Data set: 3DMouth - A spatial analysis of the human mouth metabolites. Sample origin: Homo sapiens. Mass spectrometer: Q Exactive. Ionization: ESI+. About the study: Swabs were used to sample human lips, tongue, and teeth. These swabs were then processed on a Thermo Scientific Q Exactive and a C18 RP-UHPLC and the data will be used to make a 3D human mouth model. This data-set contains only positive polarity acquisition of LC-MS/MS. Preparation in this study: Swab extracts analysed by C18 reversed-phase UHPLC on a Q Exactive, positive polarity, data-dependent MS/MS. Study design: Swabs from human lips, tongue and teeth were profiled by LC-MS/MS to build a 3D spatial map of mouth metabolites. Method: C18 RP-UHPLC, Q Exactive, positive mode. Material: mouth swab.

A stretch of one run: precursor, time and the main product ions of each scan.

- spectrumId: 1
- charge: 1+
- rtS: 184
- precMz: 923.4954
Mz:83.0497; intensity:3
Mz:111.0444; intensity:6
Mz:114.0916; intensity:43
Mz:115.0949; intensity:3
Mz:129.0550; intensity:3
Mz:155.0702; intensity:24
Mz:156.0736; intensity:2
Mz:158.1175; intensity:100
Mz:159.1211; intensity:9
Mz:173.0808; intensity:10
Mz:217.1072; intensity:4
Mz:229.1066; intensity:3
Mz:923.4953; intensity:19
END

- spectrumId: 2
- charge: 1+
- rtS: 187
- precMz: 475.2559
Mz:89.0602; intensity:16
Mz:103.0757; intensity:27
Mz:106.0667; intensity:4
Mz:114.0915; intensity:62
Mz:117.0912; intensity:14
Mz:122.0855; intensity:6
Mz:123.0918; intensity:100
Mz:124.0967; intensity:5
Mz:133.0859; intensity:10
Mz:135.1033; intensity:5
Mz:147.1015; intensity:11
Mz:149.0709; intensity:77
Mz:149.1095; intensity:5
Mz:150.0764; intensity:6
Mz:155.0700; intensity:15
Mz:158.1174; intensity:68
Mz:159.1227; intensity:5
Mz:167.0814; intensity:50
Mz:167.1178; intensity:77
Mz:168.1210; intensity:7
Mz:173.0832; intensity:5
Mz:175.0891; intensity:30
Mz:193.0970; intensity:74
Mz:194.1000; intensity:9
Mz:207.1127; intensity:32
Mz:208.1199; intensity:5
Mz:219.0761; intensity:18
Mz:283.1652; intensity:17
Mz:295.1126; intensity:5
Mz:297.1351; intensity:7
Mz:315.1499; intensity:11
Mz:315.1859; intensity:5
Mz:341.1606; intensity:11
Mz:359.1710; intensity:22
Mz:360.1817; intensity:5
Mz:399.2031; intensity:7
END

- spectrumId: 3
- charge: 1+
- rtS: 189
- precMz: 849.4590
Mz:111.0442; intensity:5
Mz:114.0916; intensity:38
Mz:115.0950; intensity:2
Mz:155.0702; intensity:26
Mz:156.0735; intensity:2
Mz:158.1174; intensity:100
Mz:159.1209; intensity:8
Mz:173.0807; intensity:12
Mz:217.1069; intensity:7
Mz:605.2801; intensity:3
Mz:849.4580; intensity:19
END

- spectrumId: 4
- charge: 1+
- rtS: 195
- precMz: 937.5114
Mz:83.0497; intensity:3
Mz:111.0443; intensity:7
Mz:114.0916; intensity:43
Mz:115.0949; intensity:3
Mz:155.0702; intensity:34
Mz:156.0737; intensity:3
Mz:158.1175; intensity:100
Mz:159.1210; intensity:8
Mz:173.0807; intensity:8
Mz:217.1069; intensity:5
Mz:937.5111; intensity:10
END

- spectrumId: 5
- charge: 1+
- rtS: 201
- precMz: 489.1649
Mz:89.0603; intensity:3
Mz:103.0758; intensity:4
Mz:111.0443; intensity:4
Mz:114.0916; intensity:13
Mz:123.0918; intensity:5
Mz:133.0860; intensity:2
Mz:145.0169; intensity:4
Mz:149.0709; intensity:7
Mz:155.0702; intensity:11
Mz:158.1175; intensity:19
Mz:163.0276; intensity:25
Mz:167.1178; intensity:4
Mz:173.0808; intensity:4
Mz:181.0381; intensity:6
Mz:207.0540; intensity:4
Mz:217.1069; intensity:3
Mz:251.0800; intensity:100
Mz:252.0834; intensity:10
Mz:255.0535; intensity:8
Mz:273.0642; intensity:38
Mz:274.0678; intensity:5
Mz:289.2119; intensity:3
Mz:291.0750; intensity:10
Mz:317.0905; intensity:4
Mz:361.1167; intensity:36
Mz:362.1200; intensity:7
Mz:489.1646; intensity:84
END

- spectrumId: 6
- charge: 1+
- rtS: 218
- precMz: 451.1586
Mz:83.0497; intensity:1
Mz:88.0761; intensity:1
Mz:89.0602; intensity:1
Mz:100.0760; intensity:1
Mz:101.0602; intensity:1
Mz:102.0917; intensity:1
Mz:111.0443; intensity:3
Mz:114.0916; intensity:28
Mz:115.0949; intensity:2
Mz:127.0756; intensity:1
Mz:129.0547; intensity:1
Mz:155.0702; intensity:16
Mz:156.0733; intensity:1
Mz:158.1176; intensity:2
Mz:173.0808; intensity:8
Mz:175.0504; intensity:1
Mz:175.0865; intensity:1
Mz:177.1272; intensity:3
Mz:193.0972; intensity:1
Mz:199.0962; intensity:1
Mz:217.1069; intensity:6
Mz:219.0762; intensity:13
Mz:229.1544; intensity:2
Mz:237.0867; intensity:2
Mz:247.1648; intensity:1
Mz:249.1482; intensity:2
Mz:261.1331; intensity:3
Mz:263.1021; intensity:1
Mz:281.1130; intensity:1
Mz:303.0959; intensity:1
Mz:320.1863; intensity:1
Mz:405.2751; intensity:2
Mz:407.1691; intensity:2
Mz:433.2065; intensity:4
Mz:434.2097; intensity:2
Mz:451.1586; intensity:100
END

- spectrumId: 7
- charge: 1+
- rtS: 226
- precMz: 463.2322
Mz:89.0601; intensity:2
Mz:103.0757; intensity:3
Mz:106.0653; intensity:6
Mz:108.0686; intensity:4
Mz:111.0443; intensity:3
Mz:114.0917; intensity:11
Mz:123.0918; intensity:100
Mz:124.0954; intensity:8
Mz:149.0709; intensity:35
Mz:150.0743; intensity:4
Mz:155.0701; intensity:6
Mz:158.1174; intensity:6
Mz:167.0816; intensity:11
Mz:167.1215; intensity:2
Mz:173.0810; intensity:3
Mz:217.1073; intensity:2
Mz:219.0766; intensity:4
Mz:249.0869; intensity:7
Mz:268.0832; intensity:9
Mz:271.1553; intensity:15
Mz:272.1586; intensity:3
Mz:297.1342; intensity:8
Mz:315.1440; intensity:4
Mz:403.1501; intensity:4
Mz:463.2302; intensity:86
END

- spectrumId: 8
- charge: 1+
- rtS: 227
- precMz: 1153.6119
Mz:83.0497; intensity:3
Mz:111.0443; intensity:6
Mz:114.0916; intensity:42
Mz:115.0949; intensity:2
Mz:155.0702; intensity:33
Mz:156.0736; intensity:2
Mz:158.1174; intensity:100
Mz:159.1209; intensity:8
Mz:173.0808; intensity:7
Mz:217.1069; intensity:4
Mz:1153.6101; intensity:5
END

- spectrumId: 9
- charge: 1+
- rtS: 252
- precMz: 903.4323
Mz:83.0497; intensity:6
Mz:111.0443; intensity:18
Mz:127.0754; intensity:4
Mz:129.0547; intensity:5
Mz:149.0709; intensity:21
Mz:155.0702; intensity:100
Mz:156.0757; intensity:8
Mz:158.1197; intensity:4
Mz:167.0814; intensity:2
Mz:173.0809; intensity:25
Mz:175.0864; intensity:4
Mz:193.0971; intensity:21
Mz:194.1006; intensity:3
Mz:199.0965; intensity:3
Mz:217.1069; intensity:27
Mz:218.1104; intensity:3
Mz:231.1123; intensity:6
Mz:241.0970; intensity:6
Mz:259.1077; intensity:23
Mz:260.1107; intensity:4
Mz:261.1333; intensity:8
Mz:277.1590; intensity:3
Mz:285.1236; intensity:2
Mz:289.2130; intensity:2
Mz:303.1338; intensity:6
Mz:321.1456; intensity:4
Mz:347.1606; intensity:4
Mz:365.1703; intensity:19
Mz:366.1736; intensity:4
Mz:389.1798; intensity:5
Mz:433.2065; intensity:14
Mz:434.2096; intensity:3
Mz:475.2070; intensity:2
Mz:581.2702; intensity:5
Mz:649.3055; intensity:6
Mz:903.4296; intensity:5
END

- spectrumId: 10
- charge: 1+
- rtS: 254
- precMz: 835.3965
Mz:83.0497; intensity:6
Mz:89.0603; intensity:12
Mz:103.0756; intensity:10
Mz:107.0718; intensity:14
Mz:108.0685; intensity:7
Mz:111.0443; intensity:23
Mz:123.0918; intensity:93
Mz:124.0953; intensity:7
Mz:129.0547; intensity:8
Mz:149.0710; intensity:89
Mz:150.0762; intensity:6
Mz:155.0702; intensity:100
Mz:156.0737; intensity:9
Mz:173.0809; intensity:39
Mz:175.0501; intensity:9
Mz:193.0973; intensity:27
Mz:213.1022; intensity:20
Mz:215.1177; intensity:27
Mz:217.1069; intensity:74
Mz:218.1100; intensity:6
Mz:219.0763; intensity:55
Mz:231.1126; intensity:6
Mz:233.1283; intensity:31
Mz:255.1334; intensity:18
Mz:259.1076; intensity:47
Mz:260.1102; intensity:7
Mz:261.1331; intensity:21
Mz:281.1130; intensity:15
Mz:297.1343; intensity:22
Mz:325.1396; intensity:7
Mz:365.1700; intensity:25
Mz:389.1797; intensity:6
Mz:403.1958; intensity:13
Mz:433.2064; intensity:29
Mz:513.2349; intensity:17
Mz:514.2380; intensity:6
END

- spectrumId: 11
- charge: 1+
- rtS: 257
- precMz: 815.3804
Mz:83.0497; intensity:6
Mz:101.0600; intensity:3
Mz:111.0443; intensity:22
Mz:127.0755; intensity:3
Mz:129.0546; intensity:7
Mz:149.0708; intensity:23
Mz:155.0702; intensity:100
Mz:156.0735; intensity:9
Mz:158.1175; intensity:3
Mz:173.0808; intensity:53
Mz:174.0841; intensity:5
Mz:175.0502; intensity:7
Mz:175.0867; intensity:6
Mz:193.0971; intensity:27
Mz:194.1010; intensity:3
Mz:199.0966; intensity:5
Mz:213.1020; intensity:15
Mz:215.1175; intensity:5
Mz:217.1069; intensity:52
Mz:218.1104; intensity:5
Mz:231.1126; intensity:4
Mz:241.0965; intensity:4
Mz:255.1340; intensity:4
Mz:259.1075; intensity:36
Mz:260.1108; intensity:6
Mz:261.1333; intensity:9
Mz:303.1335; intensity:5
Mz:345.1543; intensity:3
Mz:365.1702; intensity:23
Mz:366.1735; intensity:5
Mz:389.1802; intensity:11
Mz:433.2065; intensity:23
Mz:434.2109; intensity:5
Mz:581.2696; intensity:7
Mz:582.2728; intensity:3
Mz:649.3062; intensity:4
END

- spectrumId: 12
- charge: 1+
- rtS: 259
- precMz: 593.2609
Mz:103.0756; intensity:2
Mz:106.0655; intensity:4
Mz:108.0685; intensity:5
Mz:114.0916; intensity:3
Mz:123.0918; intensity:100
Mz:124.0954; intensity:8
Mz:149.0709; intensity:48
Mz:150.0746; intensity:4
Mz:155.0701; intensity:3
Mz:193.0970; intensity:3
Mz:219.0758; intensity:2
Mz:271.1550; intensity:15
Mz:272.1583; intensity:3
Mz:297.1342; intensity:13
Mz:298.1376; intensity:2
Mz:323.1134; intensity:10
Mz:445.1978; intensity:10
Mz:446.2011; intensity:3
END
